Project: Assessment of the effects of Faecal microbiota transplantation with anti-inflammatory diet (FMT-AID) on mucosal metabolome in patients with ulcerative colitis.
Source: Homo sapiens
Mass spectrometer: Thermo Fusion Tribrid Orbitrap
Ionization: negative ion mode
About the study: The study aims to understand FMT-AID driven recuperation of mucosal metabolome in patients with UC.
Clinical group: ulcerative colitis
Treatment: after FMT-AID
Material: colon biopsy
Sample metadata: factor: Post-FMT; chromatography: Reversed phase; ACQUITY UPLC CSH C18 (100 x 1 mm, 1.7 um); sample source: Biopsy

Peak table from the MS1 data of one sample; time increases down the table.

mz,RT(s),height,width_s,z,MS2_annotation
248.0541,145,1.7e5,25,1,C10H11NNaO5-
180.0666,145,1.1e5,25,-,
359.0734,146,1.7e5,32,1,
91.0035,148,4.7e6,9,-,
75.0086,150,6.8e5,12,-,
130.0508,150,4.7e5,18,1,C5H8NO3-
374.1207,152,1.1e5,12,1,
289.0679,154,4.8e6,18,1,
243.0624,154,3.8e6,18,1,
306.0581,154,1.4e6,20,1,
302.0454,154,6.8e5,21,1,
311.0498,154,3.2e5,16,1,
281.0362,154,2.5e5,20,-,
360.9983,154,1.2e5,21,1,
341.0298,154,1.2e5,20,1,
341.0393,154,1.2e5,18,-,
91.0035,161,4.9e6,7,-,
89.0242,161,1.9e6,5,-,
91.0035,164,5.0e6,12,-,
75.0086,166,7.0e5,9,1,
116.9284,168,1.1e6,28,-,
96.9599,168,4.7e5,298,-,HO4S-
75.0086,169,7.7e5,7,-,
105.0192,171,1.7e5,80,-,C3H5O4-
91.0035,173,4.9e6,9,-,
75.0086,173,7.4e5,9,-,
242.9436,175,1.5e5,73,-,
103.0399,177,3.4e5,16,1,C4H7O3-
207.9312,177,3.1e5,110,1,
89.0242,178,1.9e6,9,-,C3H5O3-
312.0951,180,5.0e5,19,1,C11H14N5O6-
91.0035,182,5.1e6,16,-,
235.9262,182,4.9e5,108,-,
161.0454,187,1.2e5,21,1,
116.9284,189,1.1e6,27,-,
89.0243,191,1.8e6,18,-,C3H5O3-
91.0035,193,5.1e6,19,-,
611.1451,194,3.5e6,16,1,
633.1270,194,5.3e5,18,1,
89.0242,201,1.7e6,7,-,
267.0737,207,9.7e6,12,1,
91.0035,207,4.9e6,7,-,
282.0845,207,1.1e6,12,1,Guanosine; C10H13N5O5 [M-H]-
335.0611,207,7.1e5,12,1,
535.1544,207,4.4e5,9,1,C20H23N8O10-
330.0693,207,3.9e5,12,1,
303.0504,207,2.9e5,14,1,
411.9961,207,1.4e5,12,-,
397.0315,207,1.3e5,12,1,
268.0710,207,1.2e5,12,1,
550.1655,207,1.1e5,9,1,
302.0519,210,2.6e5,53,-,C11H12NO9-
89.0242,212,1.8e6,19,-,
342.0444,212,1.3e5,60,-,C11H13NNaO10-
320.0625,214,8.5e5,55,1,C11H14NO10-
91.0035,216,5.2e6,14,-,
323.0287,221,2.8e5,53,1,
91.0035,223,5.3e6,7,-,
116.9284,223,1.1e6,39,-,
112.9854,223,9.1e5,34,-,
191.0561,223,2.1e5,12,1,C7H11O6-
91.0035,224,5.2e6,9,-,
89.0242,224,1.8e6,32,-,
312.0951,226,2.1e6,12,1,
302.0663,226,3.7e5,14,1,
329.0853,226,3.1e5,12,1,
134.0471,226,1.4e5,14,1,
429.1264,228,2.0e5,9,1,C16H21N4O10-
362.0509,228,1.9e5,46,1,
91.0035,230,5.1e6,9,-,
268.0710,232,1.7e5,7,-,
91.0035,233,5.6e6,28,-,
182.0458,233,1.4e5,12,1,
267.0737,235,1.9e7,12,1,
535.1544,235,1.7e6,9,1,C20H23N8O10-
335.0610,235,9.5e5,16,1,
330.0693,235,6.1e5,12,1,
303.0503,235,3.9e5,14,1,
557.1364,235,2.6e5,9,1,C20H22N8NaO10-
411.9961,235,1.9e5,16,1,
397.0315,235,1.7e5,16,1,
326.0566,235,1.2e5,12,1,
282.0845,237,2.6e6,12,1,
550.1653,237,4.2e5,9,1,
328.0900,237,2.3e5,12,1,C11H14N5O7-
267.0653,237,1.2e5,11,-,
596.1710,237,1.1e5,9,1,
131.0348,239,1.1e6,11,1,
350.0719,239,1.6e5,16,1,
399.1159,239,1.5e5,9,1,
346.0559,242,1.5e5,21,1,3'-AMP; C10H14N5O7P [M-H]-
91.0035,246,4.9e6,7,-,
207.0775,246,1.3e5,9,-,
429.1265,247,4.1e5,9,1,
160.9354,247,3.0e5,172,-,
89.0243,251,1.7e6,20,-,
112.9855,251,1.0e6,16,-,
285.9087,251,1.1e5,23,-,
311.0985,253,1.7e5,9,1,
91.0035,256,5.3e6,7,-,
